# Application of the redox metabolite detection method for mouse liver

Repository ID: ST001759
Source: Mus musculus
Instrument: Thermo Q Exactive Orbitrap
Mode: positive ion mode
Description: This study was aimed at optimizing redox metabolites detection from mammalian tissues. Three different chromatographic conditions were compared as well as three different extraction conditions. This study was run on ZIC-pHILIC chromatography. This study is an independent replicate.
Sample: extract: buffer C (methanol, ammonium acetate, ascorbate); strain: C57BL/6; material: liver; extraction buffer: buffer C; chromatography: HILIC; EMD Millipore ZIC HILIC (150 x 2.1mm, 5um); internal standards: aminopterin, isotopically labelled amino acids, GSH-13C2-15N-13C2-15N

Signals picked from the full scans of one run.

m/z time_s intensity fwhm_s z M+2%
652.611 1235 3.3e4 26 - -
178.880 1235 3.3e4 44 - -
176.867 1235 3.2e4 30 - -
616.626 1235 2.8e4 20 - -
778.610 1235 2.4e4 24 - -
518.700 1235 2.4e4 11 - -
370.754 1236 2.0e5 33 - -
372.752 1236 8.5e4 32 - -
378.786 1236 5.9e4 33 - -
454.697 1236 4.5e4 27 - -
578.698 1236 4.2e4 38 - -
318.783 1236 3.3e4 24 - -
508.666 1236 2.9e4 30 - -
555.657 1236 2.8e4 21 - -
654.609 1236 2.8e4 18 - -
762.635 1236 2.4e4 29 - -
696.575 1236 2.4e4 35 - -
854.520 1236 2.3e4 18 - -
232.842 1238 2.6e5 36 - -
96.928 1238 1.5e5 36 - -
452.699 1238 8.7e4 29 - -
138.920 1238 7.7e4 42 - -
234.840 1238 7.5e4 36 - -
180.872 1238 7.2e4 38 - -
574.638 1238 7.0e4 32 - -
598.682 1238 5.5e4 41 1 -
278.829 1238 5.1e4 38 - -
614.655 1238 5.0e4 26 - -
622.726 1238 4.7e4 42 - -
590.611 1238 3.9e4 20 - -
678.653 1238 3.8e4 26 - -
500.724 1238 3.2e4 39 - -
776.611 1238 3.1e4 27 - -
606.667 1238 3.1e4 21 - -
814.567 1238 2.9e4 21 - -
226.097 1238 2.7e4 66 - -
537.679 1238 2.3e4 17 - -
576.700 1239 8.1e4 30 - -
514.700 1239 7.2e4 30 - -
638.700 1239 6.8e4 32 - -
332.789 1239 6.0e4 41 - -
516.698 1239 5.1e4 29 - -
338.832 1239 3.5e4 38 - -
738.591 1239 2.6e4 30 - -
592.609 1239 2.6e4 24 - -
938.502 1239 2.3e4 17 - -
836.548 1241 2.8e4 26 - -
636.636 1242 4.8e4 33 - -
640.698 1242 3.5e4 29 - -
243.980 1244 1.5e5 50 - -
700.635 1244 3.1e4 36 - -
254.865 1245 6.2e4 45 - -
470.701 1245 3.1e4 36 - -
620.663 1245 2.3e4 14 - -
139.018 1247 6.4e4 9 - -
708.873 1247 4.5e4 8 - -
336.810 1247 3.6e4 38 - -
624.724 1247 2.7e4 41 - -
376.803 1251 2.8e4 15 - -
